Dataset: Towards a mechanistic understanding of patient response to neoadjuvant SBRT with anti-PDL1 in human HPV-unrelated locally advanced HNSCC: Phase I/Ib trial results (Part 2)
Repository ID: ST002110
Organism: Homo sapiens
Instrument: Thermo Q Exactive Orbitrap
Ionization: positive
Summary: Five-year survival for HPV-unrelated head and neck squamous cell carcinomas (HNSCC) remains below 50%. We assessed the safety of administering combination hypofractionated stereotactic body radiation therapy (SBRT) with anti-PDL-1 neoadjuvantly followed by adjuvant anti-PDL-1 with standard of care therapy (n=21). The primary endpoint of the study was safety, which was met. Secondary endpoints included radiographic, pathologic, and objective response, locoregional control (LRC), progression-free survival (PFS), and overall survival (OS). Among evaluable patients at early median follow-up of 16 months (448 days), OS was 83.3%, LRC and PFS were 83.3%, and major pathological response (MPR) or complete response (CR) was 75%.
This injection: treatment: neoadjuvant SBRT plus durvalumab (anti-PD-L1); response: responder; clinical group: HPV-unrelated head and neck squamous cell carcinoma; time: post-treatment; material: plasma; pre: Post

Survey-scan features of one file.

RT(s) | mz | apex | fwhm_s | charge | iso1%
137 | 145.029 | 1.4e4 | 5 | - | -
138 | 637.318 | 3.4e5 | 1 | 1 | 34
138 | 632.363 | 1.9e5 | 1 | - | -
138 | 129.957 | 2.7e4 | 4 | - | -
139 | 81.045 | 2.9e5 | 2 | - | -
139 | 84.081 | 2.2e5 | 1 | - | -
139 | 113.071 | 2.2e5 | 2 | - | -
139 | 97.076 | 3.0e4 | 2 | - | -
139 | 74.060 | 1.2e4 | 4 | - | -
140 | 104.959 | 6.2e4 | 10 | - | -
140 | 90.977 | 6.0e4 | 8 | - | -
140 | 145.127 | 2.4e4 | 11 | - | -
140 | 132.003 | 1.9e4 | 3 | - | -
140 | 144.934 | 1.9e4 | 9 | - | -
140 | 131.956 | 1.8e4 | 12 | - | -
140 | 144.930 | 1.4e4 | 3 | - | -
140 | 88.112 | 3.3e4 | 3 | - | -
140 | 104.952 | 1.3e4 | 8 | - | -
141 | 145.022 | 1.9e4 | 12 | - | -
141 | 104.107 | 1.5e4 | 7 | - | -
141 | 207.017 | 7.2e3 | 3 | - | -
142 | 253.227 | 1.3e4 | 6 | - | -
143 | 144.924 | 1.6e4 | 5 | - | -
143 | 145.040 | 1.4e4 | 7 | - | -
143 | 802.536 | 6.1e3 | 2 | - | -
143 | 129.957 | 2.2e4 | 7 | - | -
145 | 502.292 | 2.0e4 | 5 | 1 | 42
145 | 524.273 | 8.3e3 | 5 | - | -
145 | 665.350 | 2.1e5 | 1 | 1 | 40
145 | 660.394 | 1.5e5 | 1 | 1 | 35
145 | 145.023 | 1.6e4 | 6 | - | -
145 | 65.019 | 7.0e3 | 4 | - | -
145 | 299.258 | 6.2e3 | 6 | - | -
145 | 221.870 | 5.7e3 | 7 | - | -
145 | 766.535 | 5.5e3 | 5 | - | -
145 | 144.943 | 1.1e4 | 4 | - | -
145 | 84.057 | 8.6e3 | 8 | - | -
146 | 794.604 | 1.1e4 | 2 | - | -
146 | 332.331 | 1.0e4 | 6 | - | -
146 | 184.073 | 1.0e4 | 3 | - | -
146 | 322.295 | 9.7e3 | 2 | - | -
146 | 793.053 | 9.3e3 | 3 | - | -
146 | 130.159 | 6.5e3 | 4 | - | -
146 | 522.355 | 4.9e3 | 3 | - | -
146 | 327.250 | 2.0e4 | 2 | - | -
146 | 236.998 | 1.4e4 | 9 | - | -
146 | 796.525 | 1.4e4 | 2 | - | -
146 | 829.554 | 9.6e3 | 5 | - | -
146 | 766.573 | 8.0e3 | 4 | - | -
147 | 307.274 | 2.9e4 | 2 | - | -
148 | 846.483 | 1.4e4 | 2 | - | -
148 | 733.557 | 6.0e3 | 3 | - | -
148 | 794.060 | 5.1e3 | 3 | - | -
148 | 147.029 | 4.5e3 | 3 | - | -
148 | 312.325 | 4.2e3 | 2 | - | -
148 | 132.035 | 7.0e3 | 4 | - | -
149 | 144.941 | 9.0e3 | 6 | - | -
149 | 542.323 | 8.0e3 | 5 | - | -
149 | 338.341 | 2.8e5 | 4 | 1 | 24
149 | 793.557 | 1.0e4 | 8 | - | -
149 | 148.981 | 5.2e3 | 8 | - | -
149 | 112.020 | 3.6e3 | 3 | - | -
150 | 81.045 | 5.5e4 | 2 | - | -
150 | 500.273 | 9.0e3 | 6 | - | -
150 | 76.039 | 4.1e3 | 8 | - | -
150 | 84.044 | 3.8e3 | 3 | - | -
150 | 144.934 | 8.1e3 | 10 | - | -
150 | 145.034 | 7.6e3 | 8 | - | -
150 | 111.522 | 6.5e3 | 4 | - | -
150 | 785.649 | 4.6e3 | 4 | - | -
150 | 104.952 | 3.6e3 | 9 | - | -
151 | 139.988 | 5.0e4 | 10 | - | -
151 | 478.292 | 3.1e4 | 7 | 1 | 27
151 | 496.339 | 1.5e4 | 21 | - | -
151 | 84.057 | 1.1e4 | 2 | - | -
151 | 177.044 | 3.7e3 | 6 | - | -
151 | 608.742 | 1.2e4 | 5 | - | -
151 | 90.507 | 6.6e3 | 5 | - | -
152 | 158.986 | 4.4e3 | 7 | - | -
152 | 654.331 | 2.1e4 | 2 | - | -
152 | 659.287 | 1.3e4 | 2 | - | -
152 | 658.740 | 4.8e3 | 16 | - | -
152 | 178.991 | 4.5e3 | 26 | - | -
153 | 783.067 | 5.8e3 | 7 | - | -
153 | 782.569 | 3.0e5 | 5 | 1 | 50
153 | 780.551 | 1.7e5 | 5 | 1 | 54
153 | 784.584 | 1.5e5 | 21 | 1 | 49
153 | 703.574 | 1.4e5 | 5 | - | -
153 | 804.551 | 7.2e4 | 5 | 1 | 55
153 | 808.584 | 5.5e4 | 5 | - | -
153 | 807.571 | 4.4e4 | 16 | - | -
153 | 524.370 | 4.2e4 | 8 | 1 | 27
153 | 112.018 | 3.9e4 | 17 | - | -
153 | 725.556 | 3.4e4 | 4 | - | -
153 | 828.550 | 1.6e4 | 3 | - | -
153 | 183.010 | 1.4e4 | 6 | - | -
153 | 742.572 | 1.4e4 | 5 | 1 | 35
153 | 546.352 | 1.3e4 | 5 | 1 | 34
153 | 794.564 | 1.2e4 | 2 | - | -
153 | 744.553 | 1.2e4 | 7 | 1 | 48
